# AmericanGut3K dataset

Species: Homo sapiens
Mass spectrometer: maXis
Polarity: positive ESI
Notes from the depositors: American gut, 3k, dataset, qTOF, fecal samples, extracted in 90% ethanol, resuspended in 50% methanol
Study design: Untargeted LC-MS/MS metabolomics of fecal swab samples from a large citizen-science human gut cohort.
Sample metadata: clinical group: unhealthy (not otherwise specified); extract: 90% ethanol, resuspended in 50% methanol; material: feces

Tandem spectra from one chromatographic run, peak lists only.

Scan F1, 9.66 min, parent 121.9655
121.9649 : 100, 96.0486 : 15, 80.0482 : 14, 120.0790 : 12

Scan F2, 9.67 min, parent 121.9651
121.9641 : 100, 107.0592 : 13, 95.0545 : 10, 98.9478 : 8

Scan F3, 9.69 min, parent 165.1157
124.0866 : 100, 165.1130 : 83, 83.0602 : 28, 148.0848 : 13, 108.0409 : 13, 98.0653 : 7, 122.0743 : 7, 106.0640 : 6, 123.0862 : 6, 125.0663 : 6, 147.0709 : 5

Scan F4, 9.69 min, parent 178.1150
119.0500 : 100, 132.0802 : 44, 120.0515 : 39, 141.0635 : 31

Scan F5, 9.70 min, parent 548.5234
479.3255 : 100, 545.5765 : 43, 480.3250 : 38, 546.5806 : 31, 503.4633 : 22, 546.3982 : 21, 548.5276 : 19, 479.2743 : 16, 504.4779 : 16, 311.1340 : 14, 181.9448 : 9, 382.9747 : 8, 497.3524 : 8, 384.9756 : 7, 284.8110 : 7, 431.1707 : 7, 231.1909 : 7, 359.0731 : 6, 435.1956 : 6, 155.1780 : 6, 352.3560 : 6, 481.3423 : 6, 352.8972 : 6, 361.3539 : 6, 147.1145 : 5, 296.3376 : 5, 303.1194 : 5, 485.1208 : 5, 509.3826 : 5, 546.5159 : 5, 107.9631 : 5, 237.1022 : 5, 458.7843 : 5, 469.3057 : 5, 455.2491 : 5, 480.9250 : 5

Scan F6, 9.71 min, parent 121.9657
121.9654 : 100, 84.0431 : 8

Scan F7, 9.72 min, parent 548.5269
479.3226 : 100, 480.3242 : 28, 545.5736 : 26, 548.5209 : 16, 546.5892 : 16, 298.3416 : 7, 545.8609 : 6, 245.2091 : 6, 470.3642 : 6, 457.9958 : 6, 546.5515 : 6, 546.0698 : 5, 420.4939 : 5, 490.3477 : 5, 219.1017 : 5, 79.0341 : 5, 215.8210 : 5, 117.0917 : 4, 318.1972 : 4, 319.3117 : 4, 311.3206 : 4, 127.1468 : 4, 154.0250 : 4, 415.0538 : 4, 503.4200 : 4, 512.5194 : 4, 231.2065 : 3, 401.2841 : 3, 434.8732 : 3, 488.7700 : 3, 545.3718 : 3, 106.9493 : 3, 124.9400 : 3, 153.0735 : 3, 216.0017 : 3, 218.9138 : 3

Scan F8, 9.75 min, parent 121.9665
121.9640 : 100, 98.9530 : 14, 82.0644 : 9

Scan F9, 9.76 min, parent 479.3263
479.3223 : 100, 98.9838 : 12, 311.1347 : 8, 124.9351 : 3, 267.1687 : 3, 436.3753 : 2, 312.1404 : 2, 204.9659 : 2, 80.9478 : 2, 190.9062 : 1, 199.1623 : 1, 359.2199 : 1, 408.3091 : 1, 243.0505 : 1, 244.1291 : 1, 203.1258 : 1, 116.9950 : 1, 137.0539 : 1, 149.0963 : 1, 167.0689 : 1, 313.1794 : 1, 435.3688 : 1, 157.0974 : 1, 281.0979 : 1

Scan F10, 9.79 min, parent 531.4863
531.4892 : 100, 529.3650 : 11, 304.9922 : 9, 140.0663 : 7, 167.0730 : 6, 101.0680 : 6, 87.9748 : 5, 242.9861 : 5, 383.0254 : 5, 190.0188 : 5, 318.3049 : 5, 171.9997 : 5, 185.8865 : 5, 514.4750 : 5, 380.9275 : 4, 101.0517 : 4, 529.5297 : 4, 276.7623 : 4, 216.9195 : 3, 396.1682 : 3, 462.8879 : 3

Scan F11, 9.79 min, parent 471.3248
471.3294 : 100, 468.2628 : 10, 469.3928 : 9, 437.9902 : 7, 437.1633 : 7, 91.9797 : 7, 287.9596 : 7, 295.2440 : 7, 182.8928 : 6, 87.0545 : 6, 260.0512 : 6, 184.8839 : 6, 221.1534 : 6, 327.7982 : 5, 331.8888 : 5, 363.1633 : 5, 469.3566 : 5, 266.9662 : 5, 308.9034 : 5, 409.0134 : 5, 241.1482 : 4, 260.1097 : 4, 401.1866 : 4, 368.3242 : 4, 468.4383 : 4, 329.1783 : 4, 373.2330 : 4, 469.3077 : 3

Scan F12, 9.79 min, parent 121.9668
121.9647 : 100, 93.0566 : 8, 83.0568 : 5

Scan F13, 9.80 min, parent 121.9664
121.9657 : 100, 117.1067 : 12, 105.0659 : 6, 92.0497 : 5

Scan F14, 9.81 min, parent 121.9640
121.9652 : 100, 92.0462 : 4

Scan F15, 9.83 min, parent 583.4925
583.4919 : 100, 581.2704 : 20, 581.4754 : 14, 226.9600 : 7, 284.2677 : 7, 581.3950 : 7, 200.1216 : 7, 319.2220 : 7, 416.9836 : 7, 252.8777 : 6, 479.3530 : 6, 537.5279 : 6, 580.3386 : 6, 98.9819 : 6, 261.1722 : 6, 420.8865 : 6, 479.3225 : 5, 538.5608 : 5, 144.9315 : 5, 252.2750 : 5, 445.2110 : 5, 545.0186 : 5, 162.9948 : 5, 322.7187 : 5, 80.9469 : 5, 398.3718 : 4, 400.0604 : 4, 208.8803 : 4, 516.9427 : 4, 542.9938 : 4, 228.9593 : 4, 562.4274 : 4

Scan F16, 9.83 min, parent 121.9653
121.9646 : 100, 95.0643 : 9, 81.0551 : 6

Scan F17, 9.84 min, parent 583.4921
583.4887 : 100, 581.4758 : 15, 537.5303 : 8, 580.9240 : 7, 479.3303 : 6, 581.2844 : 6, 81.0305 : 6, 99.0794 : 6, 330.9955 : 6, 457.3332 : 6, 581.3760 : 5, 580.2360 : 5, 580.3751 : 5, 581.2361 : 5, 294.2101 : 5, 580.4097 : 5, 514.9771 : 4, 201.1194 : 4, 380.9700 : 4, 248.8584 : 4, 463.2240 : 4, 101.0708 : 4, 439.3839 : 4, 559.3930 : 4, 117.0737 : 3, 306.2848 : 3, 441.0056 : 3, 580.5952 : 3, 580.7982 : 3, 279.0644 : 3, 420.9899 : 3, 504.9767 : 3, 570.0431 : 3, 384.2086 : 3, 504.9417 : 3

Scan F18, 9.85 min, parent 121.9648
121.9672 : 100, 105.0685 : 7

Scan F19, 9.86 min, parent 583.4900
583.4908 : 100, 581.4712 : 6, 581.3023 : 5, 87.0447 : 3, 299.3024 : 3, 580.4257 : 3, 311.2949 : 3, 514.8964 : 3, 149.0802 : 2, 580.3909 : 2, 267.1792 : 2, 208.9136 : 2, 241.8294 : 2, 412.9450 : 2, 89.0586 : 2, 581.0693 : 2, 537.5304 : 2, 239.2341 : 2, 348.0661 : 2, 559.3768 : 2, 193.0179 : 2, 212.0402 : 2, 313.3452 : 2, 435.3595 : 2, 81.0300 : 2, 352.0206 : 2, 544.9352 : 2, 578.3552 : 2, 152.0831 : 2, 233.1812 : 2, 479.3474 : 2, 555.3882 : 2, 564.2398 : 2

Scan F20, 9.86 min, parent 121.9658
121.9657 : 100, 122.0956 : 13, 122.0694 : 7, 121.0637 : 5

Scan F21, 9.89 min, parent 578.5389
575.4116 : 100, 561.5146 : 79, 575.3773 : 79, 576.4224 : 61, 563.5179 : 54, 311.3322 : 45, 576.5507 : 42, 369.3734 : 40, 576.3725 : 32, 562.5110 : 31, 193.1412 : 29, 315.9260 : 26, 390.2477 : 25, 487.3274 : 25, 479.3204 : 25, 191.0554 : 23, 203.1329 : 23, 270.2900 : 23, 276.0263 : 23, 287.6846 : 23, 576.6693 : 23, 183.2010 : 23, 258.1747 : 23, 101.0593 : 22, 575.5541 : 22, 175.1480 : 21, 281.1087 : 21, 167.1780 : 20, 576.6038 : 20, 132.9903 : 19, 184.1282 : 19, 212.2041 : 19, 253.2873 : 19, 304.9897 : 19, 488.9001 : 19, 133.0816 : 18

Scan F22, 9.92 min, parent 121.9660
121.9655 : 100, 83.0589 : 10, 81.0543 : 9, 94.0636 : 8

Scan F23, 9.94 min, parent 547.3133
479.3187 : 100, 545.5803 : 65, 480.3242 : 24, 545.3935 : 14, 544.5538 : 13, 547.3173 : 13, 311.1394 : 9, 319.3048 : 8, 111.0613 : 8, 479.2773 : 8, 247.1326 : 8, 297.9547 : 7, 87.0285 : 7, 211.0432 : 7, 87.9759 : 6, 152.0077 : 6, 168.9986 : 6, 544.5171 : 6, 478.4803 : 6, 545.6290 : 6, 502.8371 : 6, 448.9519 : 6, 288.2766 : 5, 140.0685 : 5, 312.1493 : 5, 544.3816 : 5, 196.9560 : 5, 281.1927 : 5, 309.3332 : 5, 336.9874 : 5, 331.2068 : 4, 472.4206 : 4, 134.0214 : 4, 479.1848 : 4, 199.0556 : 4, 545.2318 : 4

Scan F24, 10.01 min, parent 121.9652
121.9658 : 100, 82.0660 : 3

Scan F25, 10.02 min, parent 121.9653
121.9651 : 100, 103.9525 : 5, 80.9395 : 4

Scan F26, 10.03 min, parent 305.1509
305.1550 : 100, 190.0217 : 32, 303.1468 : 15, 91.0553 : 14, 80.9489 : 11, 80.0808 : 10, 213.2440 : 10, 151.0103 : 9, 104.0101 : 9, 168.0402 : 9, 170.0170 : 6, 272.0308 : 6, 160.0872 : 5, 88.9831 : 5, 238.9441 : 5, 303.3119 : 5, 129.1118 : 5, 212.2325 : 5, 303.1895 : 4, 87.9762 : 4, 259.0049 : 4, 303.2309 : 4, 248.0966 : 4

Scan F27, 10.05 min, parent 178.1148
119.0478 : 100, 136.0673 : 37, 151.0855 : 35

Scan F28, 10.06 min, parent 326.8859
90.9753 : 100, 158.9628 : 54, 208.9068 : 10, 190.0184 : 9, 104.0053 : 8, 325.1922 : 6, 98.9793 : 6, 158.1061 : 6, 296.1058 : 5, 242.0614 : 5, 159.9677 : 5, 282.2753 : 5, 286.9827 : 5, 311.2642 : 4

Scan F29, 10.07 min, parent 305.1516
190.0171 : 100, 213.2429 : 76, 91.0541 : 64, 303.1459 : 51, 303.0789 : 46, 155.9669 : 42, 177.0495 : 41, 165.0126 : 39, 191.0114 : 36, 212.2313 : 36, 211.0589 : 34, 258.0031 : 34, 168.0334 : 32, 135.0032 : 31, 231.0639 : 31

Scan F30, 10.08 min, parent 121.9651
121.9648 : 100, 107.0712 : 3, 82.0631 : 3, 105.0707 : 2, 108.9556 : 2
